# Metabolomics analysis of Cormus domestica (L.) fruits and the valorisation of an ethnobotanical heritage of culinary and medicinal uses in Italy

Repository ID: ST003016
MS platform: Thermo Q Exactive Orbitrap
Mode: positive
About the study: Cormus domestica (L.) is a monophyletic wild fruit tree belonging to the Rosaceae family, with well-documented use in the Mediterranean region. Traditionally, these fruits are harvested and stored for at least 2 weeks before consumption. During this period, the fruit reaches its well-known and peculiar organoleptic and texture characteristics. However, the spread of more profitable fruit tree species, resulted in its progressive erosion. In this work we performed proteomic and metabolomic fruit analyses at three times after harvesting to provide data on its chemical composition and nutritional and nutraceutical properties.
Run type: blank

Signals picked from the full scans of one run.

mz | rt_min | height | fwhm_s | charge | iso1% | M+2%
116.9857 | 12.67 | 8.8e7 | 1 | - | - | -
74.0963 | 12.68 | 2.5e7 | 124 | - | - | -
102.1276 | 12.68 | 1.8e7 | 142 | - | - | -
294.9386 | 12.68 | 4.9e6 | 108 | - | - | -
133.0344 | 12.71 | 8.3e7 | 2 | - | - | -
116.9857 | 12.72 | 8.9e7 | 3 | - | - | -
90.9765 | 12.72 | 3.7e7 | 8 | - | - | -
362.9258 | 12.72 | 4.5e6 | 106 | - | - | -
173.0286 | 12.73 | 8.2e7 | 5 | - | - | -
220.9342 | 12.73 | 1.0e7 | 112 | - | - | -
171.0988 | 12.73 | 3.6e6 | 115 | - | - | -
116.9857 | 12.73 | 8.9e7 | 2 | - | - | -
133.0344 | 12.73 | 8.5e7 | 2 | - | - | -
87.0804 | 12.74 | 4.4e7 | 2 | - | - | -
87.0804 | 12.79 | 5.2e7 | 2 | - | - | -
430.9131 | 12.80 | 3.5e6 | 105 | - | - | -
116.9857 | 12.82 | 9.9e7 | 4 | - | - | -
133.0344 | 12.83 | 9.1e7 | 8 | - | - | -
173.0286 | 12.83 | 8.7e7 | 6 | - | - | -
199.1301 | 12.83 | 1.1e7 | 75 | - | - | -
116.1432 | 12.83 | 3.7e6 | 139 | - | - | -
116.9857 | 12.85 | 9.6e7 | 3 | - | - | -
90.9765 | 12.85 | 3.5e7 | 11 | - | - | -
185.1145 | 12.85 | 5.6e6 | 118 | - | - | -
201.1093 | 12.85 | 2.8e6 | 108 | - | - | -
424.8961 | 12.88 | 2.8e6 | 102 | - | - | -
87.0804 | 12.89 | 4.7e7 | 3 | - | - | -
87.0803 | 12.92 | 5.1e7 | 5 | - | - | -
149.0119 | 12.93 | 1.5e8 | 19 | - | - | -
116.9857 | 12.94 | 1.1e8 | 4 | - | - | -
173.0286 | 12.94 | 8.8e7 | 4 | - | - | -
119.0187 | 12.94 | 3.8e6 | 68 | 1 | 15 | -
90.9765 | 12.95 | 2.9e7 | 2 | - | - | -
166.0612 | 12.96 | 2.8e6 | 84 | - | - | -
288.9216 | 12.98 | 8.9e6 | 105 | - | - | -
184.9730 | 12.98 | 6.3e6 | 101 | - | - | -
137.0656 | 12.98 | 3.5e6 | 85 | - | - | -
84.9595 | 12.99 | 2.6e7 | 14 | - | - | -
134.0351 | 13.00 | 1.2e7 | 90 | - | - | -
152.9468 | 13.00 | 6.0e6 | 63 | - | - | -
165.0606 | 13.02 | 2.4e7 | 90 | - | - | -
142.0347 | 13.02 | 6.9e6 | 96 | - | - | -
244.9007 | 13.02 | 4.0e6 | 29 | - | - | -
161.0292 | 13.02 | 3.5e6 | 80 | - | - | -
278.9698 | 13.02 | 2.5e6 | 5 | - | - | -
177.9803 | 13.02 | 1.6e7 | 5 | - | - | -
151.0449 | 13.02 | 6.1e6 | 91 | - | - | -
167.0581 | 13.02 | 3.7e6 | 86 | - | - | -
145.9540 | 13.02 | 2.9e6 | 3 | - | - | -
105.0395 | 13.03 | 5.0e6 | 68 | - | - | -
172.9785 | 13.04 | 2.6e8 | 2 | - | - | -
84.9595 | 13.04 | 5.0e7 | 3 | - | - | -
70.9802 | 13.04 | 5.8e6 | 12 | - | - | -
246.9434 | 13.04 | 4.4e6 | 6 | - | - | -
162.9913 | 13.04 | 3.9e6 | 3 | - | - | -
116.9857 | 13.04 | 3.1e8 | 7 | 1 | 2 | 1
133.0344 | 13.04 | 1.0e8 | 16 | 1 | 3 | 22
134.9962 | 13.04 | 4.0e7 | 8 | - | - | -
103.0065 | 13.04 | 1.7e7 | 10 | - | - | -
144.9805 | 13.04 | 8.0e6 | 10 | - | - | -
306.8711 | 13.04 | 3.5e6 | 7 | - | - | -
143.9965 | 13.04 | 2.5e6 | 8 | - | - | -
149.0119 | 13.05 | 4.1e8 | 11 | 1 | 3 | 1
181.0380 | 13.05 | 3.1e7 | 11 | - | - | -
158.0122 | 13.05 | 2.6e7 | 11 | - | - | -
177.0067 | 13.05 | 1.5e7 | 12 | - | - | -
121.0170 | 13.05 | 1.1e7 | 9 | - | - | -
88.9908 | 13.05 | 5.9e6 | 11 | - | - | -
102.9700 | 13.05 | 5.9e6 | 9 | - | - | -
737.5536 | 13.05 | 3.3e6 | 19 | 1 | 51 | -
100.9581 | 13.05 | 2.4e6 | 2 | - | - | -
163.9873 | 13.05 | 1.2e7 | 20 | - | - | -
101.0081 | 13.05 | 1.0e7 | 68 | 1 | 14 | -
131.9611 | 13.05 | 4.2e6 | 20 | - | - | -
84.9595 | 13.06 | 5.0e7 | 1 | - | - | -
270.9100 | 13.06 | 2.4e7 | 7 | 1 | 6 | 59
125.9860 | 13.06 | 1.7e7 | 7 | - | - | -
167.0224 | 13.06 | 1.6e7 | 10 | - | - | -
162.9914 | 13.06 | 3.9e6 | 3 | - | - | -
643.5264 | 13.06 | 3.8e6 | 3 | 1 | 45 | -
167.9878 | 13.06 | 2.5e6 | 11 | - | - | -
153.0049 | 13.06 | 1.3e7 | 13 | - | - | -
240.8804 | 13.06 | 3.1e6 | 6 | - | - | -
124.9722 | 13.06 | 2.4e6 | 12 | - | - | -
208.9395 | 13.06 | 2.3e6 | 8 | - | - | -
172.9785 | 13.07 | 4.7e8 | 2 | - | - | -
302.9362 | 13.07 | 1.7e7 | 7 | - | - | -
304.9331 | 13.07 | 9.8e6 | 6 | 1 | 15 | 66
274.9057 | 13.07 | 8.9e6 | 7 | 1 | 7 | -
162.0055 | 13.07 | 5.3e6 | 11 | - | - | -
127.9638 | 13.07 | 4.2e6 | 11 | - | - | -
84.9595 | 13.07 | 4.3e7 | 5 | - | - | -
131.9749 | 13.07 | 9.7e6 | 12 | - | - | -
238.8835 | 13.07 | 4.5e6 | 7 | - | - | -
132.9826 | 13.08 | 7.8e6 | 11 | - | - | -
208.0111 | 13.08 | 4.7e6 | 10 | - | - | -
170.9776 | 13.08 | 3.8e6 | 11 | - | - | -
450.3570 | 13.08 | 3.4e6 | 8 | 1 | 31 | -
152.9505 | 13.08 | 3.0e6 | 8 | - | - | -
175.9849 | 13.09 | 7.6e7 | 11 | - | - | -
120.9792 | 13.09 | 4.8e7 | 12 | 1 | 3 | -
199.0107 | 13.09 | 9.6e6 | 12 | - | - | -
123.9825 | 13.09 | 5.7e6 | 11 | - | - | -
209.0002 | 13.09 | 4.3e6 | 7 | - | - | -
168.9471 | 13.09 | 4.1e6 | 8 | - | - | -
201.0060 | 13.09 | 3.9e6 | 10 | - | - | -
316.8827 | 13.09 | 2.9e6 | 6 | - | - | -
116.9717 | 13.09 | 2.4e6 | 11 | - | - | -
172.9784 | 13.09 | 5.5e8 | 3 | 1 | 3 | 58
176.9741 | 13.09 | 2.1e8 | 8 | 1 | 14 | 3
140.9522 | 13.09 | 1.6e8 | 8 | 1 | 2 | 56
166.9847 | 13.09 | 7.3e7 | 12 | - | - | -
181.9786 | 13.09 | 6.6e7 | 8 | - | - | -
144.9479 | 13.09 | 5.9e7 | 8 | 1 | 9 | 3
183.9756 | 13.09 | 4.0e7 | 8 | 1 | 12 | 63
149.9525 | 13.09 | 3.5e7 | 8 | 1 | 4 | 58
168.9800 | 13.09 | 2.9e7 | 11 | - | - | -
158.9627 | 13.09 | 1.7e7 | 9 | - | - | -
332.8950 | 13.09 | 1.5e7 | 5 | 1 | 17 | 37
143.9587 | 13.09 | 1.4e7 | 11 | - | - | -
153.9482 | 13.09 | 1.4e7 | 8 | - | - | -
200.9732 | 13.09 | 1.3e7 | 8 | - | - | -
134.9583 | 13.09 | 1.2e7 | 11 | - | - | -
205.0046 | 13.09 | 1.0e7 | 8 | - | - | -
160.9596 | 13.09 | 9.8e6 | 8 | 1 | 13 | 61
96.9624 | 13.09 | 8.7e6 | 8 | - | - | -
98.9593 | 13.09 | 7.1e6 | 8 | - | - | -
207.0014 | 13.09 | 6.6e6 | 8 | - | - | -
136.9538 | 13.09 | 5.6e6 | 10 | - | - | -
179.9778 | 13.09 | 4.9e6 | 10 | - | - | -
186.9809 | 13.09 | 4.2e6 | 10 | - | - | -
312.8880 | 13.09 | 4.1e6 | 44 | - | - | -
335.9033 | 13.09 | 3.7e6 | 6 | - | - | -
108.9258 | 13.09 | 3.5e6 | 7 | - | - | -
190.9892 | 13.09 | 2.8e6 | 7 | - | - | -
190.9790 | 13.09 | 2.5e6 | 7 | - | - | -
328.8995 | 13.10 | 3.9e7 | 6 | 1 | 17 | 84
326.9027 | 13.10 | 3.4e7 | 6 | 1 | 7 | -
184.9852 | 13.10 | 1.0e7 | 11 | - | - | -
337.8998 | 13.10 | 4.4e6 | 5 | 3 | 35 | -
107.9596 | 13.10 | 2.5e6 | 7 | - | - | -
296.8733 | 13.10 | 8.8e6 | 6 | 1 | 18 | 85
294.8765 | 13.10 | 7.6e6 | 5 | - | - | -
118.9635 | 13.10 | 4.3e6 | 11 | - | - | -
314.8843 | 13.10 | 3.9e6 | 9 | - | - | -
128.9886 | 13.10 | 3.7e6 | 8 | - | - | -
339.8982 | 13.10 | 3.5e6 | 6 | - | - | -
300.8689 | 13.10 | 3.4e6 | 6 | 1 | 18 | 31
155.0007 | 13.10 | 2.6e6 | 12 | - | - | -
129.9795 | 13.11 | 2.5e7 | 11 | - | - | -
122.9746 | 13.11 | 1.8e7 | 11 | - | - | -
100.9581 | 13.11 | 4.9e6 | 7 | - | - | -
174.9820 | 13.11 | 4.0e6 | 8 | - | - | -
159.9900 | 13.11 | 3.4e6 | 11 | - | - | -
182.9817 | 13.11 | 2.7e6 | 7 | - | - | -
130.9874 | 13.11 | 2.1e7 | 11 | - | - | -
121.9870 | 13.11 | 1.6e7 | 11 | - | - | -
202.9701 | 13.11 | 7.1e6 | 9 | 1 | 15 | 69
105.9628 | 13.11 | 5.0e6 | 7 | - | - | -
186.9940 | 13.12 | 2.7e6 | 8 | - | - | -
149.0230 | 13.12 | 3.3e6 | 13 | - | - | -
125.9860 | 13.13 | 1.0e7 | 7 | - | - | -
155.0291 | 13.13 | 7.9e6 | 8 | - | - | -
182.0288 | 13.13 | 3.7e6 | 61 | - | - | -
322.9512 | 13.14 | 3.3e6 | 10 | - | - | -
647.4578 | 13.14 | 3.3e6 | 4 | 1 | 48 | -
174.0284 | 13.14 | 8.1e6 | 55 | - | - | -
127.0343 | 13.14 | 4.8e6 | 10 | - | - | -
172.9866 | 13.14 | 2.6e6 | 5 | - | - | -
164.9842 | 13.15 | 2.2e8 | 3 | - | - | -
141.0499 | 13.15 | 6.4e6 | 9 | - | - | -
320.9052 | 13.15 | 6.4e6 | 7 | - | - | -
141.0022 | 13.15 | 2.9e6 | 57 | - | - | -
174.9877 | 13.15 | 2.4e6 | 3 | - | - | -
294.9421 | 13.15 | 2.6e6 | 6 | - | - | -
192.0081 | 13.16 | 1.6e7 | 12 | - | - | -
171.0332 | 13.16 | 1.2e7 | 60 | - | - | -
175.0253 | 13.16 | 8.1e6 | 60 | - | - | -
181.0285 | 13.16 | 6.0e6 | 7 | - | - | -
149.0024 | 13.16 | 5.9e6 | 7 | - | - | -
167.0492 | 13.16 | 3.5e6 | 8 | - | - | -
153.0335 | 13.16 | 3.1e6 | 24 | - | - | -
286.8824 | 13.16 | 8.8e6 | 7 | - | - | -
164.9842 | 13.17 | 2.8e8 | 1 | 1 | 3 | 1
153.0699 | 13.17 | 1.4e7 | 7 | 1 | 5 | -
205.9874 | 13.17 | 1.2e7 | 18 | - | - | -
139.0543 | 13.17 | 9.3e6 | 12 | - | - | -
322.9043 | 13.17 | 4.9e6 | 7 | - | - | -
87.0803 | 13.17 | 6.9e7 | 14 | 1 | 5 | -
318.9085 | 13.17 | 1.2e7 | 7 | 1 | 7 | -
159.9819 | 13.17 | 1.1e7 | 12 | - | - | -
288.8790 | 13.17 | 4.6e6 | 7 | 1 | 24 | 80
146.9737 | 13.17 | 3.6e6 | 10 | - | - | -
88.9681 | 13.17 | 3.3e6 | 11 | - | - | -
130.9627 | 13.18 | 7.1e6 | 9 | - | - | -
262.9158 | 13.18 | 5.1e6 | 6 | - | - | -
160.9897 | 13.18 | 3.5e6 | 15 | - | - | -
160.9528 | 13.18 | 3.3e6 | 7 | - | - | -
119.9793 | 13.18 | 2.6e6 | 14 | - | - | -
146.0026 | 13.18 | 2.4e6 | 10 | - | - | -
118.9788 | 13.18 | 1.1e8 | 13 | 1 | 2 | -
132.9581 | 13.18 | 1.1e8 | 11 | 1 | 2 | -
173.9847 | 13.18 | 7.8e7 | 9 | 1 | 4 | -
141.9584 | 13.18 | 3.9e7 | 9 | 1 | 4 | -
127.9791 | 13.18 | 2.0e7 | 11 | 1 | 4 | -
145.9896 | 13.18 | 3.4e6 | 39 | - | - | -
139.9630 | 13.18 | 2.9e6 | 6 | - | - | -
164.9843 | 13.19 | 3.1e8 | 5 | - | - | -
151.0050 | 13.19 | 1.0e8 | 11 | 1 | 3 | -
101.0960 | 13.19 | 3.2e7 | 128 | - | - | -
162.9887 | 13.19 | 1.8e7 | 10 | 1 | 3 | 11
160.0053 | 13.19 | 1.4e7 | 10 | - | - | -
192.9792 | 13.19 | 7.8e6 | 7 | - | - | -
165.9846 | 13.19 | 6.1e6 | 10 | - | - | -
171.9891 | 13.19 | 4.9e6 | 9 | - | - | -
178.9997 | 13.19 | 4.7e6 | 6 | - | - | -
278.8881 | 13.19 | 3.5e6 | 5 | - | - | -
182.9852 | 13.19 | 3.2e6 | 8 | - | - | -
133.9585 | 13.19 | 2.6e6 | 10 | - | - | -
310.9143 | 13.19 | 2.6e6 | 5 | - | - | -
197.0104 | 13.19 | 7.2e6 | 7 | - | - | -
152.0053 | 13.19 | 2.5e6 | 11 | - | - | -
75.0439 | 13.21 | 1.5e7 | 157 | - | - | -
87.0804 | 13.21 | 5.6e7 | 3 | - | - | -
73.0647 | 13.23 | 8.4e6 | 12 | 1 | 7 | -
164.9466 | 13.24 | 4.7e6 | 5 | 1 | 9 | 33
162.9496 | 13.24 | 5.3e6 | 8 | - | - | -
154.9554 | 13.25 | 7.1e6 | 3 | - | - | -
249.0254 | 13.25 | 2.4e6 | 3 | - | - | -
216.9992 | 13.25 | 3.8e6 | 3 | - | - | -
163.9557 | 13.25 | 3.0e6 | 3 | - | - | -
96.9532 | 13.26 | 4.1e6 | 6 | - | - | -
126.9813 | 13.27 | 8.5e7 | 6 | 1 | 2 | 45
173.9771 | 13.27 | 1.7e7 | 6 | - | - | -
94.9550 | 13.27 | 8.9e6 | 6 | - | - | -
141.9509 | 13.27 | 6.7e6 | 6 | - | - | -
148.9531 | 13.27 | 3.3e6 | 7 | - | - | -
171.9789 | 13.27 | 3.7e7 | 6 | - | - | -
139.9527 | 13.27 | 1.4e7 | 6 | - | - | -
182.0233 | 13.27 | 1.2e7 | 6 | 1 | 4 | -
149.9971 | 13.27 | 6.6e6 | 8 | - | - | -
180.9791 | 13.27 | 4.7e6 | 7 | - | - | -
103.9553 | 13.27 | 3.5e6 | 8 | - | - | -
269.9105 | 13.27 | 3.5e6 | 5 | - | - | -
114.9638 | 13.27 | 2.5e6 | 14 | - | - | -
135.9816 | 13.28 | 3.1e7 | 7 | 1 | 3 | 41
144.9820 | 13.28 | 2.3e7 | 7 | - | - | -
146.9801 | 13.28 | 1.1e7 | 7 | - | - | -
295.9273 | 13.28 | 2.4e6 | 7 | - | - | -
302.9220 | 13.29 | 3.0e6 | 6 | - | - | -
112.9656 | 13.29 | 5.3e6 | 15 | - | - | -
119.9866 | 13.29 | 4.2e6 | 10 | - | - | -
279.9479 | 13.29 | 3.5e6 | 7 | - | - | -
196.0027 | 13.30 | 4.1e7 | 12 | - | - | -
136.9894 | 13.30 | 2.3e7 | 23 | - | - | -
168.0077 | 13.30 | 2.7e6 | 11 | - | - | -
173.0286 | 13.30 | 1.3e8 | 4 | - | - | -
130.1589 | 13.32 | 3.1e7 | 183 | - | - | -
272.9168 | 13.33 | 3.1e6 | 15 | - | - | -
171.0332 | 13.33 | 1.5e7 | 15 | - | - | -
174.0284 | 13.34 | 1.0e7 | 14 | 1 | 14 | -
194.0073 | 13.34 | 2.6e6 | 13 | - | - | -
163.9764 | 13.34 | 6.5e7 | 21 | - | - | -
141.0022 | 13.35 | 4.1e6 | 16 | - | - | -
125.0387 | 13.35 | 6.2e6 | 23 | - | - | -
173.0285 | 13.36 | 1.4e8 | 6 | 1 | 4 | 7
172.0323 | 13.36 | 1.4e7 | 14 | 1 | 7 | 39
161.9810 | 13.36 | 4.3e6 | 20 | - | - | -
191.9716 | 13.44 | 3.0e6 | 37 | - | - | -
181.9869 | 13.46 | 7.4e6 | 37 | - | - | -
187.0078 | 13.47 | 1.0e7 | 33 | - | - | -
159.0130 | 13.48 | 1.9e7 | 42 | - | - | -
104.9632 | 13.59 | 9.4e6 | 40 | - | - | -
150.9687 | 13.66 | 1.4e7 | 46 | - | - | -
122.9737 | 13.66 | 3.3e6 | 32 | - | - | -
102.9701 | 14.15 | 3.9e6 | 45 | - | - | -
120.9806 | 14.16 | 2.7e6 | 4 | - | - | -
136.9530 | 14.20 | 2.9e6 | 50 | - | - | -
118.9425 | 14.23 | 2.4e6 | 60 | - | - | -
102.9701 | 14.29 | 3.7e6 | 3 | - | - | -
120.9806 | 14.31 | 2.4e6 | 19 | - | - | -
102.9701 | 14.39 | 3.8e6 | 9 | - | - | -
102.9701 | 14.70 | 3.0e6 | 8 | - | - | -
102.9701 | 14.90 | 3.0e6 | 6 | - | - | -
